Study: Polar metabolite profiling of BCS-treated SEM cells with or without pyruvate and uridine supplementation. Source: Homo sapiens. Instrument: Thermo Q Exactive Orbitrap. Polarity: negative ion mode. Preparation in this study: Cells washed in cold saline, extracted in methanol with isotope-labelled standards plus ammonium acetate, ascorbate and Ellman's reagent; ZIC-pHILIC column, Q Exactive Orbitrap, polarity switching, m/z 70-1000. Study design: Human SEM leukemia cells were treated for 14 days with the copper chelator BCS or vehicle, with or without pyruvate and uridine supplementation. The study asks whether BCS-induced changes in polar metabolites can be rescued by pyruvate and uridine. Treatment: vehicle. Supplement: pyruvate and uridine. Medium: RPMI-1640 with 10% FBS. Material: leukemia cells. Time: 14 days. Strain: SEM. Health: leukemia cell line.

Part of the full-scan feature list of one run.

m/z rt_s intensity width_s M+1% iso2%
153.992 338 8.6e6 9 - -
139.985 338 2.8e6 78 - -
257.945 340 2.5e6 12 - -
94.996 340 3.1e6 12 - -
88.107 340 2.2e6 12 - -
257.953 341 6.9e6 85 - -
257.959 341 6.1e6 6 - -
261.205 341 2.2e6 107 - -
257.868 341 3.9e6 6 - -
228.012 344 2.4e7 10 13 -
758.970 344 8.0e6 29 35 19
272.002 344 8.0e6 8 13 -
198.014 344 5.0e6 9 - -
257.871 344 3.6e6 2 - -
123.986 344 1.6e6 4 - -
594.978 345 2.8e6 7 34 -
89.024 346 7.6e6 4 - -
269.039 346 4.0e6 9 22 4
129.019 347 1.4e7 6 - -
181.992 347 9.1e6 22 7 -
138.002 347 4.5e6 21 - -
586.992 347 3.0e6 25 - -
80.965 347 2.1e6 13 - -
167.004 349 5.8e6 25 8 -
255.233 349 2.3e6 136 - -
123.015 349 1.8e6 21 - -
380.986 349 1.8e6 24 21 -
91.022 349 1.7e6 24 - -
99.009 350 4.0e6 7 - -
394.943 352 3.9e6 9 - -
110.991 352 3.8e6 12 - -
85.029 352 2.7e6 9 - -
94.980 352 2.4e6 25 - -
139.989 352 2.0e6 4 - -
142.998 353 6.4e6 6 - -
219.175 355 1.8e6 43 - -
257.981 358 2.2e8 3 14 13
138.986 358 2.9e7 4 - -
229.986 358 1.8e7 3 11 9
138.020 358 9.8e6 6 - -
350.975 358 8.0e6 3 - -
409.043 358 4.6e6 28 - -
273.976 358 4.5e6 3 - -
275.979 358 4.5e6 3 - -
145.014 358 3.9e6 9 - -
303.974 358 3.4e6 3 - -
261.980 358 1.9e6 3 - -
426.937 358 1.8e6 3 - -
232.973 358 1.7e6 3 - -
102.019 359 4.3e6 10 - -
85.029 361 6.2e6 16 - -
364.052 361 2.5e6 18 - -
191.020 362 3.0e7 31 - -
391.033 362 1.1e7 34 - -
111.009 362 1.1e7 25 - -
347.026 362 1.0e7 17 13 -
190.036 362 9.1e6 24 8 -
390.036 362 2.8e6 34 - -
365.036 362 2.1e6 17 - -
173.009 363 3.1e7 21 7 1
142.998 363 1.9e7 22 6 -
112.988 363 1.0e7 18 6 -
83.014 363 2.3e6 22 - -
129.019 365 4.8e7 27 6 -
99.009 365 1.2e7 24 4 -
147.030 365 1.1e7 28 6 -
145.014 365 4.6e6 15 - -
537.008 365 3.2e6 26 - -
192.023 365 2.0e6 32 23 -
383.047 366 3.2e6 27 - -
555.021 366 5.6e6 41 25 -
102.019 366 4.3e6 6 - -
130.087 366 3.0e6 15 - -
137.104 366 2.8e6 19 - -
165.040 366 2.2e6 28 6 -
233.030 368 1.1e7 27 9 -
138.020 369 8.5e6 75 - -
209.030 371 1.7e6 63 10 -
89.024 372 5.5e6 49 4 -
85.029 372 4.3e6 13 - -
335.017 378 1.4e7 105 15 2
362.993 379 3.2e7 66 16 -
275.013 379 2.9e7 68 - -
245.015 380 3.3e6 65 - -
276.016 386 3.7e6 67 - -
257.981 387 1.7e7 3 13 -
175.025 387 4.7e6 6 - -
229.986 387 1.8e6 3 - -
726.996 390 5.4e6 36 36 15
111.009 396 2.1e6 14 - -
257.981 399 8.3e6 3 14 13
790.942 399 2.6e6 6 35 -
351.011 402 3.0e6 81 16 -
99.009 405 2.2e6 8 - -
99.009 411 2.1e6 6 - -
394.964 419 4.3e8 3 17 9
257.981 419 1.4e8 3 14 14
306.985 419 5.8e7 3 13 8
790.940 419 3.4e7 6 - -
138.986 419 2.0e7 6 - -
